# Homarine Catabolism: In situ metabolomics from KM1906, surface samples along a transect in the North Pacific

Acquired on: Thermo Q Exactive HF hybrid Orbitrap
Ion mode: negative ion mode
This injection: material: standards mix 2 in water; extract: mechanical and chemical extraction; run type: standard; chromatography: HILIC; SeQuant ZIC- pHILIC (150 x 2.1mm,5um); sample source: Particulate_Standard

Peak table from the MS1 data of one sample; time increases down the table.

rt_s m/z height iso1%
797 86.024 7.8e4 -
797 174.974 6.8e4 -
797 112.998 6.0e4 -
798 65.997 7.7e4 -
798 134.046 6.7e4 -
799 114.925 2.5e5 -
799 226.927 2.1e5 -
799 587.018 1.7e5 35
799 187.946 1.2e5 -
799 284.918 1.1e5 -
800 71.013 2.3e5 -
800 123.901 6.0e4 -
800 190.918 5.6e4 -
800 115.003 5.2e4 -
801 228.924 1.0e5 -
801 116.922 8.0e4 -
801 152.974 7.5e4 -
801 135.035 7.5e4 -
801 61.027 7.2e4 -
801 214.934 6.8e4 -
801 123.873 4.2e4 -
803 61.001 2.3e5 -
805 95.975 7.1e4 -
805 143.071 5.0e4 -
806 78.918 5.8e4 -
806 76.997 5.5e4 -
807 212.240 1.4e5 -
807 61.970 4.3e4 -
808 61.001 1.8e5 -
808 157.000 6.7e4 -
808 157.997 5.0e4 -
809 168.981 9.2e4 -
810 146.097 4.8e4 -
811 123.901 6.9e4 -
811 311.169 6.9e4 -
811 206.163 6.8e4 -
811 272.925 5.6e4 -
813 102.988 7.2e4 -
813 157.051 6.7e4 -
814 188.954 4.6e4 -
815 118.040 1.2e5 -
816 134.984 4.7e4 -
816 134.985 4.5e4 -
818 105.935 4.0e4 -
819 263.476 1.6e5 -
819 134.046 6.8e4 -
819 402.031 6.4e4 -
819 123.944 3.3e4 -
820 207.953 7.2e4 -
820 107.049 5.4e4 -
821 180.521 9.7e4 -
821 180.958 7.1e4 -
821 114.019 5.7e4 -
821 93.017 5.3e4 -
822 91.029 2.5e5 -
822 82.029 1.3e5 -
822 150.066 1.0e5 -
822 186.078 8.3e4 -
822 96.008 7.5e4 -
822 110.035 7.3e4 -
822 147.067 6.6e4 -
822 108.019 6.6e4 -
822 107.024 6.0e4 -
823 105.045 1.3e5 -
823 227.032 1.1e5 -
823 95.028 6.0e4 -
823 74.958 4.0e4 -
824 211.912 3.2e5 -
824 212.235 2.2e5 -
824 94.931 7.0e4 -
824 173.977 6.4e4 -
824 528.960 5.6e4 -
825 132.056 3.5e5 -
825 61.018 2.5e5 -
825 130.040 1.8e5 -
825 120.056 1.7e5 -
825 159.067 1.2e5 -
825 90.009 1.2e5 -
825 212.240 1.1e5 -
825 171.067 1.1e5 -
825 131.035 1.0e5 -
825 123.055 1.0e5 -
825 133.051 1.0e5 -
825 122.035 9.3e4 -
825 95.024 7.8e4 -
825 199.007 7.5e4 -
826 138.066 6.3e4 -
826 112.998 4.5e4 -
827 764.038 1.3e5 51
827 136.979 6.1e4 -
827 193.973 5.9e4 -
828 527.958 2.3e5 -
828 118.040 1.3e5 -
828 157.051 1.1e5 -
828 325.185 8.8e4 -
829 212.132 1.0e5 -
829 155.946 8.6e4 -
829 252.921 5.6e4 -
829 78.958 4.8e4 -
830 309.507 3.2e5 -
830 63.961 6.1e4 -
831 86.024 8.6e4 -
831 190.919 6.8e4 -
831 117.928 6.6e4 -
831 227.202 5.7e4 -
831 123.968 4.0e4 -
833 93.033 2.9e5 -
833 136.939 2.5e5 -
833 82.040 7.0e4 -
833 61.036 6.7e4 -
833 151.039 5.8e4 -
834 81.045 6.4e4 -
835 141.000 2.5e5 -
836 145.051 1.7e5 -
836 71.013 8.2e4 -
836 96.008 7.1e4 -
836 283.630 6.3e4 -
836 107.043 5.7e4 -
836 139.969 4.3e4 -
837 178.950 1.2e5 -
839 112.998 4.9e4 -
839 188.954 4.3e4 -
840 79.956 3.7e5 -
840 93.017 6.7e4 -
840 206.163 5.2e4 -
840 135.970 4.7e4 -
840 123.901 5.6e4 -
840 190.918 5.1e4 -
841 231.000 1.5e5 -
841 176.932 7.2e4 -
842 78.918 6.7e4 -
843 363.014 1.1e5 -
843 142.962 7.8e4 -
843 140.974 7.0e4 -
843 133.051 6.8e4 -
844 111.008 7.5e4 -
844 356.026 6.8e4 -
845 95.975 6.6e4 -
845 61.027 5.9e4 -
846 184.985 1.0e5 -
846 214.986 5.6e4 -
846 199.007 5.5e4 -
847 355.025 3.4e5 39
847 305.069 2.4e5 -
847 344.542 2.3e5 -
847 194.930 1.4e5 -
847 613.145 7.6e4 -
847 215.083 4.5e4 -
847 235.122 4.4e4 -
848 212.989 2.6e5 -
848 633.115 8.3e4 -
848 195.931 4.3e4 -
849 311.169 8.7e4 -
849 97.958 8.2e4 -
850 126.988 8.7e4 -
850 138.937 8.6e4 -
850 98.963 6.7e4 -
850 305.570 6.6e4 -
850 78.958 6.3e4 -
850 80.916 5.5e4 -
850 123.898 3.4e4 -
850 98.955 2.7e5 -
850 137.940 1.8e5 -
850 118.941 1.6e5 -
850 691.093 9.5e4 -
850 214.918 6.8e4 -
850 151.039 5.8e4 -
851 157.997 5.9e4 -
852 83.024 3.5e5 -
852 109.040 2.8e5 -
852 152.917 1.3e5 -
852 136.051 9.9e4 -
852 121.040 6.3e4 -
852 159.067 6.0e4 -
852 124.051 4.0e4 -
853 132.056 2.8e5 -
853 91.021 2.3e5 -
853 120.056 1.3e5 -
853 148.051 1.1e5 -
853 227.028 1.0e5 -
853 107.043 7.7e4 -
853 110.035 4.0e4 -
854 107.035 3.5e5 -
854 131.035 1.1e5 -
854 80.011 1.0e5 -
854 122.035 6.5e4 -
854 210.908 6.0e4 -
854 186.078 5.4e4 -
855 82.029 1.2e5 -
855 82.040 8.0e4 -
855 252.921 7.6e4 -
855 81.045 7.2e4 -
855 150.066 6.6e4 -
855 171.067 6.4e4 -
856 162.067 9.7e4 -
857 65.013 1.2e5 -
857 203.056 1.1e5 -
858 115.003 5.6e4 -
859 212.132 1.3e5 -
860 212.019 8.8e4 -
860 206.163 5.5e4 -
860 61.036 5.4e4 -
860 272.925 7.1e4 -
860 157.000 5.8e4 -
860 80.916 5.0e4 -
861 283.630 5.8e4 -
861 114.019 4.8e4 -
862 145.051 2.2e5 -
862 121.051 1.9e5 -
862 105.045 1.6e5 -
862 171.067 1.3e5 -
862 123.055 1.0e5 -
862 93.008 8.2e4 -
862 87.008 7.9e4 -
862 71.013 5.8e4 -
862 123.945 5.5e4 -
863 63.961 6.3e4 -
865 93.972 2.5e5 -
865 146.024 7.2e4 -
865 78.918 6.8e4 -
865 174.974 6.0e4 -
866 132.056 3.6e5 -
866 136.051 1.4e5 -
866 133.051 7.7e4 -
866 151.039 7.0e4 -
866 219.175 5.5e4 -
866 141.966 5.2e4 -
867 61.001 1.5e5 -
867 168.961 1.1e5 -
867 135.035 7.3e4 -
867 192.951 7.2e4 -
869 167.968 9.2e4 -
869 207.953 7.7e4 -
870 121.029 2.0e5 -
870 112.998 8.7e4 -
870 249.970 7.4e4 -
870 206.946 6.0e4 -
870 61.001 2.4e5 -
871 223.998 7.8e4 -
871 150.066 6.4e4 -
872 212.240 1.1e5 -
872 227.058 1.0e5 -
872 283.638 7.1e4 -
873 211.912 3.0e5 -
873 61.018 2.4e5 -
873 300.924 4.8e4 -
874 190.918 9.2e4 -
875 171.067 1.6e5 -
875 118.040 1.5e5 -
875 136.979 6.9e4 -
875 87.008 6.3e4 -
877 230.967 7.5e4 -
877 96.008 6.1e4 -
877 128.967 5.7e4 -
877 199.007 4.6e4 -
878 133.051 6.5e4 -
878 142.962 6.4e4 -
878 61.037 4.4e4 -
879 214.934 7.3e4 -
879 283.630 5.6e4 -
879 164.939 4.4e4 -
881 135.970 6.7e4 -
881 173.977 6.4e4 -
881 638.031 5.2e4 -
882 227.027 1.1e5 -
882 186.078 5.3e4 -
883 80.916 6.8e4 -
883 136.939 6.4e4 -
883 71.013 5.7e4 -
884 237.124 8.1e4 -
884 129.055 7.9e4 -
886 135.944 3.1e5 -
886 123.055 6.7e4 -
886 74.024 5.1e4 -
887 122.035 5.7e4 -
888 165.019 8.0e4 -
888 123.943 4.3e4 -
889 238.870 1.2e5 -
889 114.019 5.0e4 -
889 143.071 5.6e4 -
889 184.985 4.8e4 -
891 234.872 1.3e5 -
891 222.930 4.7e4 -
892 239.871 9.0e4 -
892 212.240 8.0e4 -
893 236.870 1.1e5 -
893 123.966 3.7e4 -
894 135.035 5.9e4 -
894 78.918 5.4e4 -
895 240.871 1.7e5 -
895 212.132 9.2e4 -
895 190.918 6.6e4 -
895 133.051 6.6e4 -
895 61.027 6.4e4 -
895 258.922 6.3e4 -
895 61.036 5.8e4 -
896 157.997 6.2e4 -
896 107.049 3.9e4 -
898 242.873 6.9e4 -
898 147.067 4.9e4 -
898 325.185 7.9e4 -
899 237.871 1.3e5 -
899 82.040 1.2e5 -
899 146.024 8.1e4 -
900 61.017 2.6e5 -
900 123.055 1.6e5 -
900 82.029 1.4e5 -
900 107.024 1.2e5 -
900 212.240 1.1e5 -
900 110.035 8.8e4 -
900 180.958 7.3e4 -
900 114.019 7.0e4 -
900 108.019 6.7e4 -
900 103.998 6.3e4 -
900 177.078 6.3e4 -
901 96.008 7.9e4 -
901 137.035 6.7e4 -
902 214.934 5.8e4 -
903 227.027 9.8e4 -
903 188.954 5.5e4 -
903 63.961 5.3e4 -
903 311.169 5.2e4 -
904 258.944 5.9e4 -
906 230.967 5.0e4 -
906 239.872 4.8e4 -
907 190.918 8.0e4 -
907 164.939 4.3e4 -
908 145.051 2.3e5 -
908 130.040 1.5e5 -
908 159.067 9.0e4 -
908 138.066 6.8e4 -
908 142.962 5.9e4 -
908 87.008 5.3e4 -
909 156.000 2.3e5 -
910 88.987 9.0e4 -
911 214.934 6.2e4 -
911 206.163 4.6e4 -
912 258.921 5.9e4 -
913 165.019 7.0e4 -
913 93.017 6.2e4 -
914 141.966 6.8e4 -
915 145.051 1.7e5 -
915 133.051 8.4e4 -
915 186.078 7.7e4 -
916 80.011 7.8e4 -
916 93.008 6.9e4 -
916 121.040 6.0e4 -
916 74.024 5.9e4 -
916 220.945 5.4e4 -
916 164.939 5.0e4 -
916 107.049 4.7e4 -
918 212.235 2.1e5 -
918 257.948 5.8e4 -
919 61.018 2.2e5 -
919 337.906 7.0e4 -
919 94.931 5.6e4 -
919 200.986 4.9e4 -
920 173.977 6.7e4 -
920 128.967 6.0e4 -
920 61.027 5.0e4 -
920 206.163 4.7e4 -
920 196.910 3.9e4 -
920 123.940 3.8e4 -
921 222.930 5.4e4 -
921 123.963 3.5e4 -
923 325.185 7.6e4 -
923 193.973 7.2e4 -
923 237.124 6.5e4 -
923 227.057 6.1e4 -
923 157.000 5.1e4 -
923 109.941 4.6e4 -
925 135.970 5.2e4 -
926 146.024 7.6e4 -
926 162.067 7.3e4 -
926 141.966 4.8e4 -
926 121.040 4.7e4 -
927 143.071 6.7e4 -
927 177.078 6.5e4 -
927 90.009 6.5e4 -
927 187.062 5.8e4 -
927 238.949 5.4e4 -
928 191.019 5.6e4 -
929 111.055 5.9e4 -
930 249.970 6.1e4 -
930 258.944 5.4e4 -
930 155.946 5.1e4 -
932 76.997 7.6e4 -
932 110.035 7.3e4 -
932 165.019 6.6e4 -
933 227.018 1.2e5 -
933 113.023 4.5e4 -
934 212.018 1.2e5 -
934 115.003 5.3e4 -
935 350.861 8.3e4 -
935 136.979 6.5e4 -
935 63.961 5.8e4 -
936 61.017 3.0e5 -
936 174.974 7.6e4 -
936 123.901 5.8e4 -
937 272.925 7.8e4 -
